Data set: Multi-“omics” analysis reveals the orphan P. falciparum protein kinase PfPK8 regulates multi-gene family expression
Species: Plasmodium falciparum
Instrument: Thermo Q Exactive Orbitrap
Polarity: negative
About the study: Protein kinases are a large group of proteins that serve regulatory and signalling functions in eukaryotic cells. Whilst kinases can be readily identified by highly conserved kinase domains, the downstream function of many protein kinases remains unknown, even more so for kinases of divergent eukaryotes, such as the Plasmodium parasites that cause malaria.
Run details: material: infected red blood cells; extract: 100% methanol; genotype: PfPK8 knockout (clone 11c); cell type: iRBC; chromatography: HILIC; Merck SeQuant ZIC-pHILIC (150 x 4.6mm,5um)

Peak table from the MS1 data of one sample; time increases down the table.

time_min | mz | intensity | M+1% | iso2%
22.11 | 112.977 | 1.8e5 | - | -
22.14 | 96.960 | 3.3e5 | - | -
22.18 | 148.962 | 6.3e4 | - | -
22.29 | 222.915 | 6.3e4 | - | -
22.30 | 112.978 | 2.0e5 | - | -
22.30 | 90.971 | 1.8e5 | - | -
22.30 | 156.944 | 1.4e5 | - | -
22.32 | 89.024 | 3.0e5 | - | -
22.32 | 100.986 | 2.2e5 | - | -
22.32 | 94.980 | 1.1e5 | - | -
22.32 | 180.959 | 7.5e4 | - | -
22.35 | 112.994 | 1.6e5 | - | -
22.39 | 89.024 | 2.7e5 | - | -
22.42 | 112.979 | 1.3e5 | - | -
22.46 | 100.986 | 2.1e5 | - | -
22.48 | 89.024 | 3.1e5 | - | -
22.49 | 112.996 | 1.3e5 | - | -
22.53 | 111.020 | 2.9e5 | - | -
22.53 | 243.082 | 8.8e4 | - | -
22.55 | 113.989 | 2.2e5 | - | -
22.55 | 112.977 | 2.0e5 | - | -
22.55 | 98.967 | 5.6e4 | - | -
22.57 | 89.024 | 3.0e5 | - | -
22.58 | 96.960 | 3.0e5 | - | -
22.60 | 265.046 | 1.2e5 | - | -
22.61 | 203.089 | 3.2e5 | - | -
22.61 | 369.251 | 7.3e4 | - | -
22.61 | 741.499 | 7.0e4 | - | -
22.61 | 269.073 | 5.7e4 | - | -
22.63 | 96.969 | 5.4e5 | - | -
22.63 | 427.126 | 8.1e4 | 10 | -
22.63 | 154.062 | 6.0e4 | - | -
22.65 | 94.980 | 1.3e5 | - | -
22.65 | 169.098 | 7.4e4 | - | -
22.66 | 740.497 | 2.0e5 | - | -
22.66 | 257.151 | 1.5e5 | - | -
22.66 | 327.178 | 1.1e5 | - | -
22.66 | 489.304 | 6.9e4 | - | -
22.66 | 291.204 | 6.4e4 | 14 | -
22.68 | 185.091 | 5.2e5 | 7 | -
22.68 | 331.184 | 4.7e5 | 27 | 16
22.68 | 313.186 | 4.7e5 | 15 | -
22.68 | 89.024 | 3.2e5 | - | -
22.68 | 219.066 | 2.3e5 | 8 | -
22.68 | 229.081 | 2.2e5 | - | -
22.68 | 411.149 | 1.3e5 | 31 | -
22.68 | 713.474 | 1.2e5 | - | -
22.68 | 370.235 | 1.1e5 | 19 | -
22.68 | 386.238 | 1.1e5 | 19 | -
22.68 | 353.178 | 1.0e5 | 9 | -
22.68 | 329.160 | 9.0e4 | 9 | -
22.68 | 433.142 | 8.7e4 | - | -
22.68 | 245.055 | 8.0e4 | - | -
22.68 | 475.256 | 7.5e4 | 13 | -
22.68 | 413.134 | 6.5e4 | - | -
22.68 | 146.096 | 6.4e4 | - | -
22.68 | 387.153 | 5.9e4 | - | -
22.68 | 251.063 | 5.5e4 | - | -
22.70 | 265.057 | 3.4e5 | 7 | -
22.70 | 347.161 | 2.0e5 | 17 | -
22.70 | 459.279 | 1.5e5 | 42 | 19
22.70 | 371.177 | 1.3e5 | 28 | 17
22.70 | 499.272 | 7.6e4 | - | -
22.70 | 372.222 | 5.8e4 | - | -
22.72 | 678.500 | 1.1e5 | - | -
22.72 | 145.089 | 1.1e5 | - | -
22.72 | 181.060 | 6.0e4 | - | -
22.73 | 164.035 | 2.5e5 | - | -
22.73 | 112.994 | 2.3e5 | - | -
22.73 | 145.111 | 1.4e5 | - | -
22.73 | 515.249 | 6.8e4 | - | -
22.77 | 515.329 | 8.0e4 | 22 | -
22.80 | 96.970 | 5.2e5 | - | -
22.80 | 112.994 | 2.5e5 | - | -
22.83 | 243.082 | 8.2e4 | 25 | 24
22.87 | 112.994 | 2.1e5 | - | -
22.92 | 112.977 | 2.4e5 | - | -
23.07 | 136.949 | 8.6e4 | - | -
23.10 | 96.970 | 4.5e5 | - | -
23.12 | 100.986 | 2.1e5 | - | -
23.12 | 156.944 | 1.2e5 | - | -
23.12 | 176.942 | 6.9e4 | - | -
23.14 | 184.968 | 5.4e4 | - | -
23.23 | 140.966 | 1.2e5 | 15 | 16
23.23 | 180.959 | 5.9e4 | 19 | 22
23.23 | 136.940 | 5.7e4 | 18 | 57
23.25 | 96.970 | 4.9e5 | - | -
23.25 | 122.968 | 7.9e4 | - | -
23.25 | 152.927 | 6.7e4 | - | -
23.44 | 89.024 | 2.9e5 | - | -
23.50 | 293.065 | 6.7e4 | - | -
23.50 | 112.972 | 5.4e4 | - | -
23.53 | 467.172 | 7.4e4 | - | -
23.55 | 89.024 | 3.4e5 | - | -
23.55 | 740.497 | 6.4e4 | 39 | -
23.56 | 98.967 | 5.6e4 | - | -
23.58 | 271.082 | 1.6e5 | - | -
23.58 | 565.287 | 9.1e4 | - | -
23.58 | 467.170 | 6.4e4 | - | -
23.58 | 407.145 | 5.4e4 | 16 | -
23.60 | 173.120 | 3.2e5 | - | -
23.60 | 445.192 | 1.7e5 | - | -
23.60 | 385.166 | 1.5e5 | - | -
23.60 | 173.081 | 1.4e5 | - | -
23.60 | 112.973 | 1.1e5 | - | -
23.61 | 173.089 | 3.2e5 | - | -
23.61 | 641.281 | 6.8e4 | 35 | -
23.63 | 94.980 | 9.6e4 | - | -
23.65 | 111.020 | 3.0e5 | - | -
23.65 | 583.328 | 1.6e5 | 43 | -
23.66 | 543.305 | 2.6e5 | 26 | 12
23.66 | 619.302 | 2.1e5 | 25 | -
23.66 | 717.419 | 1.6e5 | - | -
23.66 | 559.275 | 1.0e5 | - | -
23.66 | 891.531 | 7.6e4 | 50 | -
23.66 | 815.392 | 7.0e4 | - | -
23.66 | 391.180 | 5.8e4 | - | -
23.66 | 793.415 | 5.5e4 | 18 | -
23.68 | 156.078 | 1.5e5 | 6 | -
23.68 | 733.390 | 6.5e4 | 43 | -
23.68 | 581.259 | 5.9e4 | - | -
23.69 | 869.552 | 1.2e5 | 36 | -
23.69 | 739.396 | 5.6e4 | - | -
23.71 | 173.117 | 2.0e5 | - | -
23.71 | 173.125 | 1.7e5 | - | -
23.71 | 718.419 | 6.3e4 | - | -
23.73 | 112.994 | 2.6e5 | - | -
23.73 | 173.130 | 6.3e4 | - | -
23.74 | 89.024 | 3.4e5 | 5 | -
23.74 | 174.101 | 1.8e5 | - | -
23.74 | 257.087 | 7.2e4 | - | -
23.78 | 213.085 | 2.5e5 | 17 | -
23.81 | 229.062 | 1.8e5 | 8 | -
23.83 | 195.086 | 5.7e5 | 7 | -
23.83 | 112.992 | 1.7e5 | - | -
23.83 | 251.094 | 5.4e4 | - | -
23.85 | 178.060 | 9.0e4 | - | -
23.85 | 211.060 | 8.9e4 | - | -
23.86 | 112.978 | 2.4e5 | - | -
23.86 | 112.996 | 1.3e5 | - | -
23.86 | 103.015 | 6.3e4 | - | -
23.88 | 96.970 | 3.7e5 | - | -
23.92 | 253.077 | 8.6e4 | 20 | 20
23.92 | 235.079 | 8.2e4 | - | -
23.99 | 112.979 | 1.5e5 | - | -
24.04 | 112.977 | 2.1e5 | - | -
24.06 | 89.024 | 3.0e5 | - | -
24.06 | 112.992 | 1.5e5 | - | -
24.07 | 94.993 | 1.0e5 | - | -
24.07 | 136.949 | 6.5e4 | - | -
24.16 | 112.978 | 2.0e5 | - | -
24.16 | 112.996 | 1.5e5 | - | -
24.22 | 112.979 | 1.5e5 | - | -
24.31 | 89.024 | 3.0e5 | - | -
24.36 | 112.977 | 1.6e5 | - | -
24.41 | 112.994 | 2.2e5 | - | -
24.47 | 118.942 | 7.6e4 | - | -
24.52 | 96.970 | 3.6e5 | - | -
24.59 | 112.996 | 1.2e5 | - | -
24.59 | 94.993 | 1.1e5 | - | -
24.65 | 96.960 | 2.0e5 | - | -
24.67 | 112.977 | 2.6e5 | - | -
24.71 | 116.929 | 5.8e4 | - | -
24.73 | 112.993 | 2.6e5 | - | -
24.73 | 112.979 | 1.5e5 | - | -
24.80 | 112.997 | 1.0e5 | - | -
24.84 | 94.980 | 8.8e4 | - | -
24.97 | 112.972 | 6.7e4 | - | -
24.99 | 96.970 | 3.1e5 | - | -
24.99 | 148.962 | 6.6e4 | - | -
25.00 | 89.024 | 3.4e5 | - | -
25.06 | 112.976 | 1.7e5 | - | -
25.06 | 112.999 | 5.5e4 | - | -
25.09 | 112.994 | 2.5e5 | - | -
25.09 | 100.986 | 1.9e5 | - | -
25.09 | 112.979 | 1.4e5 | - | -
25.11 | 112.997 | 8.9e4 | - | -
25.21 | 112.979 | 1.8e5 | - | -
25.28 | 112.976 | 2.0e5 | - | -
25.28 | 96.960 | 1.6e5 | - | -
25.32 | 89.024 | 3.5e5 | - | -
25.32 | 96.970 | 3.1e5 | - | -
25.34 | 112.992 | 1.8e5 | - | -
25.34 | 94.980 | 9.0e4 | - | -
25.39 | 112.972 | 5.9e4 | - | -
25.41 | 112.978 | 2.0e5 | - | -
25.52 | 112.973 | 5.9e4 | - | -
25.56 | 89.024 | 3.2e5 | - | -
25.65 | 112.977 | 2.3e5 | - | -
25.65 | 112.992 | 1.6e5 | - | -
25.67 | 112.997 | 6.2e4 | - | -
25.77 | 112.993 | 2.3e5 | - | -
25.77 | 156.944 | 1.7e5 | - | -
25.78 | 222.915 | 1.3e5 | - | -
25.78 | 204.913 | 7.3e4 | - | -
25.78 | 158.935 | 6.1e4 | - | -
25.80 | 180.958 | 1.6e5 | 15 | 16
25.80 | 115.040 | 9.8e4 | - | -
25.80 | 262.907 | 6.6e4 | - | -
25.82 | 246.930 | 1.3e5 | 14 | 18
25.82 | 91.022 | 6.7e4 | - | -
25.82 | 224.916 | 5.8e4 | - | -
25.84 | 89.024 | 3.4e5 | - | -
25.84 | 328.879 | 7.9e4 | - | -
25.84 | 352.895 | 6.7e4 | 10 | -
25.84 | 394.850 | 6.1e4 | - | -
25.86 | 283.907 | 5.9e4 | - | -
25.86 | 239.930 | 5.7e4 | - | -
25.86 | 500.816 | 5.7e4 | - | -
25.86 | 434.843 | 5.4e4 | - | -
25.88 | 112.979 | 1.6e5 | - | -
25.88 | 303.903 | 1.2e5 | - | -
25.88 | 291.896 | 1.2e5 | - | -
25.88 | 250.921 | 1.2e5 | 17 | -
25.88 | 336.888 | 1.2e5 | 24 | -
25.88 | 344.877 | 1.1e5 | - | -
25.88 | 397.860 | 9.8e4 | - | -
25.88 | 364.874 | 7.9e4 | - | -
25.88 | 311.892 | 5.9e4 | - | -
25.88 | 450.842 | 5.9e4 | - | -
25.89 | 356.885 | 1.3e5 | 21 | -
25.89 | 417.856 | 8.5e4 | - | -
25.89 | 462.847 | 7.8e4 | - | -
25.89 | 442.853 | 7.5e4 | - | -
25.91 | 409.867 | 1.0e5 | 26 | -
25.94 | 94.980 | 8.8e4 | - | -
25.96 | 112.996 | 1.6e5 | - | -
25.98 | 100.993 | 1.7e5 | - | -
25.98 | 122.976 | 1.1e5 | - | -
25.98 | 724.771 | 6.0e4 | - | -
25.98 | 91.040 | 5.4e4 | - | -
25.99 | 661.452 | 6.9e4 | - | -
26.01 | 895.366 | 9.1e4 | - | -
26.01 | 767.747 | 6.8e4 | - | -
26.03 | 112.994 | 3.1e5 | - | -
26.03 | 144.987 | 1.9e5 | - | -
26.03 | 112.974 | 1.3e5 | - | -
26.03 | 140.991 | 1.1e5 | - | -
26.03 | 966.011 | 9.5e4 | - | -
26.06 | 944.023 | 1.3e5 | - | -
26.06 | 101.024 | 1.1e5 | - | -
26.08 | 206.971 | 1.8e5 | - | -
26.08 | 100.974 | 1.1e5 | - | -
26.09 | 100.977 | 5.1e5 | - | -
26.09 | 1001.334 | 1.5e5 | - | -
26.11 | 208.954 | 2.4e5 | - | -
26.13 | 732.093 | 3.8e5 | - | -
26.13 | 984.175 | 7.3e4 | - | -
26.14 | 855.726 | 2.8e5 | - | -
26.14 | 833.745 | 2.2e5 | - | -
26.14 | 206.958 | 1.8e5 | - | -
26.16 | 100.994 | 5.5e5 | - | -
26.16 | 258.942 | 2.9e5 | - | -
26.16 | 648.117 | 2.4e5 | - | -
26.16 | 164.964 | 2.3e5 | - | -
26.16 | 196.968 | 2.1e5 | - | -
26.16 | 1003.670 | 2.1e5 | - | -
26.17 | 188.916 | 5.3e5 | - | -
26.17 | 294.938 | 5.2e5 | - | -
26.17 | 228.901 | 4.2e5 | - | -
26.17 | 495.840 | 3.8e5 | - | -
26.17 | 122.956 | 3.6e5 | - | -
26.17 | 560.317 | 3.5e5 | - | -
26.17 | 188.968 | 2.9e5 | - | -
26.17 | 186.972 | 2.7e5 | - | -
26.17 | 515.852 | 1.8e5 | - | -
26.17 | 324.914 | 1.8e5 | - | -
26.17 | 347.930 | 1.3e5 | - | -
26.17 | 294.957 | 1.1e5 | - | -
26.19 | 601.806 | 5.0e5 | - | -
26.19 | 767.415 | 3.3e5 | - | -
26.19 | 822.753 | 2.9e5 | - | -
26.19 | 800.770 | 2.6e5 | - | -
26.19 | 420.865 | 2.6e5 | - | -
26.19 | 811.762 | 2.2e5 | - | -
26.19 | 716.789 | 2.1e5 | - | -
26.19 | 312.895 | 1.2e5 | - | -
26.21 | 431.868 | 5.7e5 | - | -
26.21 | 568.833 | 5.7e5 | - | -
26.21 | 250.940 | 5.0e5 | - | -
26.21 | 674.797 | 4.6e5 | - | -
26.21 | 468.855 | 4.5e5 | - | -
26.21 | 683.440 | 4.4e5 | - | -
26.21 | 473.860 | 4.4e5 | - | -
26.21 | 643.798 | 4.2e5 | - | -
26.21 | 739.260 | 4.2e5 | - | -
26.21 | 614.801 | 4.1e5 | - | -
26.21 | 91.639 | 4.0e5 | - | -
26.21 | 983.673 | 4.0e5 | - | -
26.21 | 1098.654 | 4.0e5 | - | -
26.21 | 749.761 | 3.9e5 | - | -
26.21 | 610.824 | 3.9e5 | - | -
26.21 | 303.908 | 3.8e5 | - | -
26.21 | 621.815 | 3.6e5 | - | -
26.21 | 727.778 | 3.5e5 | - | -
26.21 | 663.808 | 3.4e5 | - | -
26.21 | 580.314 | 3.3e5 | - | -
26.21 | 864.725 | 3.2e5 | - | -
26.21 | 666.282 | 3.0e5 | 81 | -
26.21 | 112.977 | 2.8e5 | - | -
26.21 | 772.247 | 2.6e5 | - | -
26.21 | 115.001 | 2.5e5 | - | -
26.21 | 661.454 | 2.4e5 | - | -
26.21 | 242.948 | 1.5e5 | - | -
26.21 | 557.842 | 1.4e5 | - | -
26.21 | 454.352 | 1.2e5 | - | -
26.21 | 845.222 | 1.1e5 | - | -
26.23 | 754.082 | 4.6e5 | - | -
26.23 | 950.687 | 4.1e5 | - | -
26.23 | 769.772 | 3.1e5 | - | -
26.23 | 719.265 | 3.1e5 | 118 | -
26.23 | 886.725 | 2.7e5 | - | -
26.23 | 873.377 | 2.4e5 | - | -
26.23 | 860.047 | 2.3e5 | - | -
26.23 | 202.953 | 2.3e5 | - | -
26.23 | 325.904 | 1.2e5 | - | -
26.23 | 180.926 | 8.5e4 | - | -
26.24 | 707.770 | 4.2e5 | - | -
26.24 | 652.791 | 3.9e5 | - | -
26.24 | 780.758 | 3.0e5 | - | -
26.24 | 548.826 | 2.8e5 | - | -
26.24 | 145.984 | 2.5e5 | - | -
26.24 | 218.950 | 1.1e5 | - | -
26.24 | 241.922 | 8.7e4 | - | -
26.24 | 103.410 | 7.7e4 | - | -
26.26 | 970.686 | 5.8e5 | - | -
26.26 | 613.299 | 4.5e5 | - | -
26.26 | 760.753 | 3.9e5 | - | -
26.26 | 261.918 | 2.9e5 | - | -
26.26 | 485.854 | 2.9e5 | - | -
26.26 | 686.279 | 2.8e5 | 89 | -
26.26 | 813.735 | 2.6e5 | - | -
26.26 | 825.226 | 2.6e5 | - | -
26.26 | 683.773 | 2.5e5 | - | -
26.26 | 866.716 | 2.5e5 | - | -
26.26 | 792.243 | 2.3e5 | - | -
26.26 | 838.059 | 2.3e5 | - | -
26.26 | 580.814 | 2.3e5 | - | -
26.26 | 1116.637 | 2.3e5 | - | -
26.26 | 732.427 | 2.3e5 | - | -
26.26 | 103.413 | 1.5e5 | - | -
26.26 | 705.798 | 1.2e5 | - | -
26.26 | 747.791 | 1.2e5 | - | -
26.26 | 162.978 | 9.8e4 | - | -
26.27 | 128.981 | 4.7e5 | - | -
26.27 | 547.829 | 2.7e5 | - | -
26.27 | 163.964 | 2.4e5 | - | -
26.27 | 315.402 | 2.4e5 | - | -
26.29 | 145.979 | 3.9e5 | - | -
26.29 | 168.962 | 3.5e5 | - | -
26.29 | 789.406 | 3.4e5 | - | -
26.29 | 269.928 | 2.5e5 | - | -
26.29 | 633.298 | 2.4e5 | - | -
26.29 | 124.983 | 2.3e5 | - | -
26.29 | 1089.635 | 1.7e5 | - | -
26.29 | 136.983 | 1.1e5 | - | -
26.29 | 142.982 | 1.0e5 | - | -
26.29 | 746.758 | 9.5e4 | - | -
26.29 | 164.978 | 9.3e4 | - | -
26.29 | 100.218 | 7.8e4 | - | -
26.29 | 294.958 | 7.4e4 | - | -
26.29 | 100.001 | 7.0e4 | - | -
26.31 | 124.972 | 4.1e5 | - | -
26.31 | 122.980 | 4.0e5 | - | -
26.31 | 89.024 | 3.8e5 | - | -
26.31 | 146.980 | 3.4e5 | - | -
26.31 | 113.989 | 3.4e5 | - | -
26.31 | 122.952 | 2.2e5 | - | -
26.31 | 100.973 | 2.1e5 | - | -
26.31 | 314.918 | 1.9e5 | - | -
26.31 | 379.890 | 1.9e5 | - | -
26.31 | 182.989 | 1.1e5 | - | -
26.31 | 273.925 | 1.0e5 | - | -
26.32 | 140.966 | 2.4e5 | - | -
26.32 | 228.969 | 2.0e5 | - | -
26.32 | 122.983 | 1.8e5 | - | -
26.34 | 100.996 | 1.9e5 | - | -
26.34 | 184.985 | 1.5e5 | - | -
26.34 | 1001.334 | 1.4e5 | - | -
26.34 | 1142.617 | 1.2e5 | - | -
26.34 | 655.290 | 7.2e4 | - | -
26.36 | 101.024 | 1.1e5 | - | -
26.37 | 944.023 | 7.5e4 | - | -
26.39 | 560.817 | 5.5e4 | - | -
26.40 | 91.022 | 9.4e4 | - | -
26.40 | 91.040 | 6.2e4 | - | -
26.40 | 817.397 | 5.5e4 | - | -
26.44 | 100.991 | 1.1e5 | - | -
26.46 | 780.745 | 6.3e4 | - | -
26.47 | 156.943 | 8.0e4 | - | -
26.51 | 462.848 | 8.3e4 | - | -
26.51 | 311.892 | 6.7e4 | - | -
26.51 | 548.819 | 5.4e4 | - | -
26.53 | 336.888 | 8.7e4 | 31 | -
26.53 | 364.873 | 8.3e4 | - | -
26.53 | 409.868 | 8.3e4 | 29 | -
26.53 | 442.853 | 7.4e4 | - | -
26.53 | 417.856 | 6.7e4 | - | -
26.54 | 303.903 | 1.1e5 | 26 | -
26.54 | 356.885 | 1.0e5 | 9 | -
